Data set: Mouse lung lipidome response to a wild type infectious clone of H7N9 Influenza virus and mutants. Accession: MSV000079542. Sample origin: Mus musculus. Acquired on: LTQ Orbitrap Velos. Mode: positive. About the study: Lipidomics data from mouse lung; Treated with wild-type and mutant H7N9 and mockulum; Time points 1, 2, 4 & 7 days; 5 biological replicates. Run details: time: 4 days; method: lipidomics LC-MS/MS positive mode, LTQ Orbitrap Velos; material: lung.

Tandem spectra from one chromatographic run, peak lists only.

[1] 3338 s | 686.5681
266.232 82
267.186 62
313.325 33
429.022 30
430.079 33
431.138 75
523.566 20
545.658 20
623.532 22
641.596 26
667.885 25
668.710 34
669.641 33
686.558 100

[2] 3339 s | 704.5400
184.072 100
185.076 9
266.283 3
267.287 3
313.272 8
314.276 13
315.278 6
339.288 43
340.292 75
341.294 48
364.259 7
365.263 12
366.266 8
686.536 4

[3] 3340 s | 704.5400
184.017 12
314.276 4
315.236 2
339.279 17
340.299 25
341.289 18
364.261 67
365.256 100
366.235 56
366.854 4
390.278 12
391.297 21
392.256 14
686.589 40

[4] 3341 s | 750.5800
183.983 99
184.982 25
185.991 13
266.318 6
361.253 17
364.204 100
365.181 11
387.348 42
390.265 79
390.886 4
392.346 8
609.626 12
626.606 35
732.634 28

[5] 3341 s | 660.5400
294.171 3
311.179 3
312.209 5
313.225 23
314.233 30
315.235 17
337.228 4
363.405 4
386.335 3
387.279 3
625.634 16
642.577 5
643.548 100
660.548 3

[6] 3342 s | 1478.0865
692.615 3
718.622 88
732.635 7
734.692 3
744.754 6
759.885 6
760.624 100
761.750 3
774.661 18
803.771 2
845.865 3
901.752 3
943.838 7
1419.271 10

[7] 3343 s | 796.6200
184.021 41
185.102 4
653.603 7
654.656 14
655.608 100
656.283 3
737.574 4
796.618 4

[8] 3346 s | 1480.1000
718.665 46
719.671 72
720.674 26
732.569 52
733.668 15
734.718 36
745.766 10
746.729 41
748.618 63
756.693 9
760.592 75
761.702 100
762.747 52
903.803 9

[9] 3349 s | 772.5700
120.966 4
124.999 3
146.981 16
162.954 3
164.008 6
184.072 100
185.076 11
186.077 5
567.523 5
589.511 4
631.497 5
729.479 4

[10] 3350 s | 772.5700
184.006 20
185.002 3
588.565 3
603.606 5
629.611 9
630.692 13
631.621 100
712.591 18
713.540 17
729.546 6
754.777 2

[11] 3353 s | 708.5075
184.072 8
439.202 3
495.264 61
551.326 100
607.389 67
663.450 17

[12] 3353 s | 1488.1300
535.532 8
718.607 20
728.565 8
734.622 22
750.980 5
770.749 100
783.749 14
784.831 13
825.531 6
886.443 7
1427.104 5
1453.994 9
1460.175 12
1470.271 7

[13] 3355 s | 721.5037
160.167 2
184.072 100
185.076 28
186.077 31
187.080 4
232.794 2
288.095 2
321.918 2
399.982 2
420.265 3
441.353 3
476.796 2

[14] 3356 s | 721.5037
184.060 100
185.091 32
186.077 22
359.654 4
481.380 3
581.644 9
607.613 4
662.597 9
663.557 51
677.572 10
679.534 10
700.851 4
704.442 11
705.567 10

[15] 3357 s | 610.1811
149.044 45
167.055 10
221.084 57
225.042 7
239.094 28
266.998 15
281.050 32
285.009 100
299.061 45
344.975 16
355.069 95
400.984 27
415.035 7
418.994 16

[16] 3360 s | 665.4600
184.073 3
439.199 4
440.205 15
441.207 13
495.264 11
496.267 70
497.270 100
551.323 4
552.329 26
553.333 62
608.395 3
609.394 15

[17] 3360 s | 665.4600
552.422 6
553.393 14
608.580 28
609.451 100
610.182 5

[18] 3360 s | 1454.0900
124.999 10
184.072 100
185.076 11
1243.907 2
1297.869 6

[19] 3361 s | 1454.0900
718.667 47
719.644 100
720.716 64
732.724 7
733.812 9
734.694 80
735.661 99
736.704 62
748.955 8
749.730 15
750.618 12
901.703 4
918.731 13
1395.254 10

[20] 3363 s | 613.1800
149.044 20
221.083 25
222.083 18
223.080 15
239.094 13
285.008 11
286.008 12
300.061 12
301.058 11
355.068 40
356.069 82
357.066 93
358.066 100
418.033 13

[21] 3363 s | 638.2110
184.019 21
283.225 52
305.259 28
309.323 50
310.369 23
311.335 36
381.334 42
519.245 27
581.218 100
582.234 73
592.665 26
619.631 52
620.500 70
621.359 39

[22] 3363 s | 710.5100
184.072 3
292.299 29
439.202 6
440.205 18
441.207 15
495.264 20
496.267 87
497.270 100
551.323 4
552.330 34
553.333 62
608.392 4
609.395 16

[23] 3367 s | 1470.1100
719.775 3
720.581 3
734.578 47
735.583 100
736.557 46
748.663 11
749.717 17
750.664 6
751.720 5
764.757 2
820.798 3
918.789 7
919.749 5
1411.253 5

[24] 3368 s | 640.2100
97.101 100
111.115 20
166.095 18
183.035 15
214.162 19
262.332 17
283.263 60
311.292 32
313.272 44
340.181 15
359.717 18
548.504 17
554.809 20
587.300 18

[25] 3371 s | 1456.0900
706.633 17
718.637 18
719.787 47
720.641 64
721.694 84
734.729 26
735.720 58
736.675 100
737.606 71
749.965 34
751.843 25
835.768 18
905.603 27
919.521 17

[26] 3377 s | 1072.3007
267.006 5
281.115 9
282.083 5
341.134 12
342.116 9
355.119 34
356.181 8
369.198 6
429.109 9
430.082 15
445.236 5
503.163 14
504.254 24
1038.208 100

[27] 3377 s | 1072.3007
267.016 9
281.058 16
341.098 9
355.059 52
371.091 12
429.098 30
445.114 9
503.172 25
577.201 10
651.226 3
799.215 2
1021.292 4
1035.969 3
1037.256 100

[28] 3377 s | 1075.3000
282.082 8
283.175 9
341.066 16
355.172 36
356.066 32
357.135 15
371.224 13
429.226 14
430.137 11
431.142 15
505.205 17
1038.459 12
1039.354 15
1040.265 100

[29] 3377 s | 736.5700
124.999 3
184.073 100
185.076 26
186.077 11
294.314 2
295.318 3

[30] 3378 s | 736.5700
184.004 100
184.983 30
185.989 13
294.324 4
295.330 4

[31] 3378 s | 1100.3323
267.041 17
281.089 27
282.105 13
341.073 24
355.122 100
356.110 38
371.190 33
429.073 45
430.098 36
445.162 14
503.267 26
504.242 24
1037.142 12
1038.378 42

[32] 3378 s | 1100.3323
248.983 5
250.876 5
266.957 18
281.026 39
324.974 7
341.028 34
355.043 100
371.145 34
429.044 80
444.995 21
503.079 61
519.256 7
577.115 14
1037.217 34

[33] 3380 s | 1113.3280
423.127 37
500.509 22
566.682 30
753.894 100
777.878 25
788.776 14
817.376 27
844.869 23
888.982 17
964.496 39
968.641 22
1054.132 21
1078.127 23
1096.034 36

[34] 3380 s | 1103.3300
269.016 25
281.031 19
282.312 23
283.120 22
341.076 20
342.170 39
355.091 83
356.230 66
357.049 58
358.238 28
415.162 19
429.348 29
430.247 28
1040.080 100

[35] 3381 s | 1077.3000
281.019 6
343.001 6
355.018 15
356.118 11
356.996 14
358.103 12
359.002 6
430.103 6
431.137 16
447.266 7
505.134 12
506.109 10
1040.630 9
1042.131 100

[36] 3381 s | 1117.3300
262.128 13
417.084 21
613.557 74
614.363 12
615.373 19
630.703 61
631.704 77
700.710 21
714.760 26
792.822 73
793.595 29
954.916 100
955.530 22
1071.876 19

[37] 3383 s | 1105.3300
282.109 32
283.053 51
355.292 73
356.146 42
357.125 73
358.030 38
430.114 27
431.152 36
446.320 31
447.346 32
505.171 46
506.262 26
1042.182 100
1087.041 33

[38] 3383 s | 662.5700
184.125 5
309.377 8
313.349 17
314.231 10
315.361 6
340.352 10
388.391 7
389.334 6
599.657 9
606.479 4
617.617 9
627.635 11
644.553 21
645.619 100

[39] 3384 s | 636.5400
270.212 3
283.255 3
287.223 6
288.236 8
289.274 4
309.345 3
313.264 26
314.263 39
315.259 23
362.264 6
363.276 5
601.568 18
618.663 8
619.567 100

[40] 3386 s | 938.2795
341.134 29
355.012 44
371.151 46
429.106 100
445.076 51
670.608 14
678.621 13
754.697 13
878.609 18
888.369 15
889.243 83
903.358 67
919.844 29
920.665 18

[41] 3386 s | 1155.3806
505.384 47
588.599 54
589.675 92
682.475 46
712.393 39
743.137 75
765.850 31
799.728 29
1006.869 42
1111.089 37
1124.004 47
1125.034 100
1137.867 80
1138.946 77

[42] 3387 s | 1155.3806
507.473 54
589.689 91
630.644 62
668.908 75
816.057 65
875.127 49
936.650 53
955.818 66
969.646 48
1046.069 50
1095.851 63
1109.586 70
1136.803 100
1137.920 77

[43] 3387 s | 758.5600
184.016 100
280.983 3
294.262 4
574.564 4
575.562 4
617.568 40
659.710 2
660.573 3
697.540 3
698.553 39
699.528 20
740.701 3

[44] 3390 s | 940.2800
251.070 14
283.145 12
357.105 33
371.189 12
429.226 69
505.159 18
582.481 12
598.832 40
677.840 23
878.869 20
891.258 100
905.257 33
908.289 21
922.659 14

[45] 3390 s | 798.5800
124.999 2
164.008 3
184.072 100
185.076 17
186.077 5
657.485 2
657.577 12
755.495 9

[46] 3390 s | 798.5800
184.023 29
185.004 5
655.676 7
656.688 15
657.635 100
658.254 5
675.663 2
738.578 7
739.568 5
755.572 25

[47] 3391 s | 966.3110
267.046 10
281.066 12
341.085 18
355.043 47
371.162 8
429.044 100
445.206 19
503.125 15
519.191 10
667.294 3
889.209 37
903.336 17
904.763 3
948.002 6

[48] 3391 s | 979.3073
695.512 35
742.382 47
782.631 34
786.870 28
819.600 32
833.835 34
835.199 42
849.800 37
880.304 39
918.393 61
920.780 50
935.799 41
960.924 63
961.859 100

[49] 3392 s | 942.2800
355.201 50
356.161 32
358.118 28
372.333 34
430.483 35
431.250 41
432.219 40
617.721 29
882.905 38
883.768 28
891.963 30
893.305 100
907.386 28
923.874 46

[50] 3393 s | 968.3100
341.090 34
355.161 49
356.196 33
357.094 39
370.985 30
372.148 16
429.091 100
430.148 67
431.122 74
445.087 26
503.135 22
891.351 23
905.284 44
907.591 21

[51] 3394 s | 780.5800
387.318 8
388.304 13
389.324 10
390.302 8
391.321 10
392.327 25
393.314 31
394.346 16
419.339 3
638.747 3
639.646 100
721.550 8
761.677 4
762.657 13

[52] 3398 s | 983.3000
379.143 43
431.136 40
503.378 46
601.540 59
607.906 49
739.866 34
770.960 50
797.741 38
799.740 56
824.904 33
879.984 33
965.986 44
966.600 100
974.593 46

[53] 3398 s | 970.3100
341.101 21
355.064 26
356.215 41
357.118 46
373.363 21
429.185 21
430.194 40
431.173 58
432.228 58
433.139 41
503.122 24
893.333 100
907.274 22
951.855 22

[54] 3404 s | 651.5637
171.130 11
184.066 10
267.190 15
295.251 9
339.352 10
341.354 41
367.383 14
369.380 15
377.441 10
591.405 18
595.600 27
606.704 15
633.612 100
634.672 18

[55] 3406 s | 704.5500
184.072 100
185.076 12
266.283 2
267.286 2
313.273 3
314.275 5
315.278 3
339.288 22
340.291 38
341.294 23
364.259 4
365.262 5
366.265 4
563.537 19

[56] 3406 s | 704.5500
184.067 11
339.318 5
340.324 9
341.325 7
364.303 23
365.305 35
366.289 22
390.323 3
391.355 6
392.333 4
563.599 100
686.613 17

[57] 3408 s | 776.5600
184.079 15
185.068 3
294.327 2
385.318 36
390.330 2
392.316 100
392.974 6
635.688 4
732.609 6
733.587 12
758.633 18

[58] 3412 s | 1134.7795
612.799 2
630.660 32
648.701 8
792.799 5
954.734 6
972.789 5
1116.824 100

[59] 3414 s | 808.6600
183.980 7
623.572 3
625.555 15
628.658 7
667.614 11
748.694 15
749.576 100
750.575 6
759.226 16
790.658 39

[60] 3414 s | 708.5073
184.072 16
185.076 3
439.202 5
495.264 73
551.326 100
607.389 58
663.451 12
